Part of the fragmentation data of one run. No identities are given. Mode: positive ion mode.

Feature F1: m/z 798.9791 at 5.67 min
  Peak m/z  INTENSITY
=====================
  149.0255         48
  167.0350         14
  184.0726        100
  261.1548          8
  279.1543         30
  352.3506          5
  391.2828         79
  391.3029          7

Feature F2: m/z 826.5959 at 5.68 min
  Peak m/z  INTENSITY
=====================
  184.0732         26
  643.4703          8
  767.4637          9
  808.5810         89
  826.5871        100

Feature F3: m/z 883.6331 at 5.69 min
  Peak m/z  INTENSITY
=====================
   83.0865          1
  100.1134          5
  184.0692          1
  219.1735          1
  446.1628          1
  603.5384          1
  604.5430          5
  605.5165          1
  605.5445          5
  606.5192          3
  606.5456         12
  782.5860          2
  821.5165          1
  825.5262          1
  866.5397          3
  880.7711          1
  883.6293        100

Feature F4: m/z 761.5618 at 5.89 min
  Peak m/z  INTENSITY
=====================
  184.0726         35
  703.5709        100
  761.5639         52

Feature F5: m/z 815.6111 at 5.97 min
  Peak m/z  INTENSITY
=====================
  184.0732         26
  185.0800          3
  632.4634          5
  632.4910          3
  756.4704         12
  756.5484          7
  757.5580        100
  769.4877          3
  797.6177          5
  798.5643          4
  802.5344          4
  806.5312          3
  806.5668         14
  807.5723         12

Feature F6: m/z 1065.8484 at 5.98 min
  Peak m/z  INTENSITY
=====================
  184.0729         16
  542.5024          4
  666.4902          9
  703.5742         78
  725.5580         53
  726.5609          3
 1065.8503        100

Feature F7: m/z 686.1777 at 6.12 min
  Peak m/z  INTENSITY
=====================
  207.0331          5
  223.0624         13
  225.0401          2
  267.0011          7
  281.0516         26
  297.0831         13
  299.0625          3
  341.0206          7
  355.0709         67
  371.1008         36
  373.0869          5
  429.0885         14
  445.1128          3
  505.0847          2
  563.0709          3
  651.1595          2
  684.0018          2
  686.1793        100

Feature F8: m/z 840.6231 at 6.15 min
  Peak m/z  INTENSITY
=====================
  184.0730         15
  782.5666        100
  840.6144         22

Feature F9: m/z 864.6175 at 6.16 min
  Peak m/z  INTENSITY
=====================
  184.0739         14
  806.5676        100
  864.6224         24

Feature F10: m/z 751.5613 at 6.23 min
  Peak m/z  INTENSITY
=====================
  184.0746          2
  568.5060         16
  579.5361         19
  692.4955         24
  703.5764          2
  751.5701        100

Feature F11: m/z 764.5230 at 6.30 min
  Peak m/z  INTENSITY
=====================
  184.0728         15
  579.5333         20
  623.5016         90
  764.5326        100

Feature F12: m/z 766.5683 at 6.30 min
  Peak m/z  INTENSITY
=====================
  184.0728         29
  185.0771          1
  580.5369          2
  581.5394          5
  623.5031          3
  624.5056          4
  625.5074         33
  732.5510         10
  733.5538          8
  766.5623        100

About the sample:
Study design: Lipidomics of retinal exudates in Coats disease, comparing subretinal fluid and cyst/blood-derived material with plasma from patients and a control. Pooled plasma, lipid standards and experiment pools serve as quality and reference samples.
Sample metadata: run type: pooled QC; method: positive mode
Project: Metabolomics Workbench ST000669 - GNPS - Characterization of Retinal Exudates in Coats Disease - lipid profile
